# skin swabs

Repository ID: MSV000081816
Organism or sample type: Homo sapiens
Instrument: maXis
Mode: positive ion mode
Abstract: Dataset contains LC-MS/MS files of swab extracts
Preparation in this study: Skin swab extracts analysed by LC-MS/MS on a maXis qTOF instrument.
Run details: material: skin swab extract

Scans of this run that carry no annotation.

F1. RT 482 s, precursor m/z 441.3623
> 50 %:
441.3580
10–50 %:
117.0934, 136.1360, 191.1776
≤ 10 %:
95.0869, 147.1202, 161.1339, 187.1284, 205.1926, 207.1698, 214.1656, 217.1968, 218.1987, 228.1171, 233.1853, 235.2039, 241.1402, 335.0638, 358.1469, 384.6858, 395.1053, 423.3615

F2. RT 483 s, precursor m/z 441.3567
> 50 %:
441.3618
10–50 %:
163.1174, 175.0879, 221.1838, 324.2107, 339.3162, 423.3590
≤ 10 %:
175.1123, 177.1671, 187.1483, 193.1579, 200.1471, 208.1776, 268.2170, 313.2438, 315.1829, 323.1070, 329.2837, 344.7608, 399.3111, 404.7968, 405.3457

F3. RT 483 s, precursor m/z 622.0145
> 50 %:
619.4192
10–50 %:
235.0236, 257.1910, 263.1862, 267.9449, 294.6841, 301.2105, 303.2338, 371.9432, 373.9342, 413.9731, 415.9797, 419.1779, 475.2644, 496.4031, 501.4051, 540.5051, 590.8973, 600.9542, 601.2111, 604.6218, 620.4261

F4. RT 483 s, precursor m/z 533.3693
> 50 %:
155.0993, 199.1234, 228.1226, 284.3249, 445.2770, 531.3652
10–50 %:
239.0178, 392.9277, 428.7995, 447.4070, 461.0279, 476.3139, 510.8268, 525.4386
≤ 10 %:
359.7123

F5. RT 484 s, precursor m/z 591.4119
> 50 %:
260.1755, 264.1975, 283.1199, 310.3181, 344.7335, 351.2665, 352.3539, 406.1928, 424.3183, 498.8736, 532.6490, 543.6189, 589.4496
10–50 %:
248.8602, 257.2296, 279.2130, 347.1934, 349.9048, 530.7842, 553.3860, 588.3928, 589.3900

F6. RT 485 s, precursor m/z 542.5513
> 50 %:
119.9540, 176.9886, 191.1788, 226.1004, 253.0539, 275.2424, 285.1687, 335.1473, 341.2688, 362.9898, 379.8064, 424.2655, 443.8012, 479.8232, 495.8489, 536.1141, 539.3845, 539.6902, 540.1994, 540.3585, 540.6046
10–50 %:
373.2454

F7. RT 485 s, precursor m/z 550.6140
> 50 %:
548.6113
10–50 %:
298.3467
≤ 10 %:
299.3496

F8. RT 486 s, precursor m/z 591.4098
> 50 %:
241.1687, 472.9811, 589.4545
10–50 %:
249.8794, 262.2187, 297.2151, 302.9092, 309.3279, 329.1938, 348.0932, 371.2549, 382.3405, 383.8227, 418.1725, 420.9616, 422.3978, 466.2695, 506.7261, 526.6819, 529.1626, 588.4500, 589.3563

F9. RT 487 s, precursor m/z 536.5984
> 50 %:
284.3293
10–50 %:
103.0716, 107.9667, 165.9273, 184.8894, 226.1014, 228.1012, 228.1202, 275.0742, 282.2735, 282.8727, 283.2937, 285.2957, 298.3369, 302.8157, 385.3453, 419.0379, 435.9895, 462.7359, 466.6959, 533.9365, 534.2144

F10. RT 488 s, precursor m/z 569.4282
> 50 %:
261.2207
10–50 %:
101.0566, 103.0732, 163.1111, 175.1409, 193.1217, 225.8726, 228.1179, 243.2278, 251.1589, 262.2279, 263.2246, 285.0496, 287.2570, 291.7133, 319.2640, 487.6818, 552.5333, 566.6183, 569.4355
≤ 10 %:
460.9916, 486.3841

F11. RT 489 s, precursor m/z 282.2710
> 50 %:
162.0492, 206.1430, 239.0877, 240.2675, 241.8644, 249.1963

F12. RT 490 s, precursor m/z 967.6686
> 50 %:
429.0807, 463.2583, 505.3382, 556.9354, 570.2634, 640.9412, 708.4723, 805.2448, 806.5776, 836.2414, 909.3243, 959.6129
10–50 %:
438.2899, 446.1690, 525.0685, 533.3203, 693.4383, 728.4762, 883.6232, 903.7398, 921.9968, 965.6925
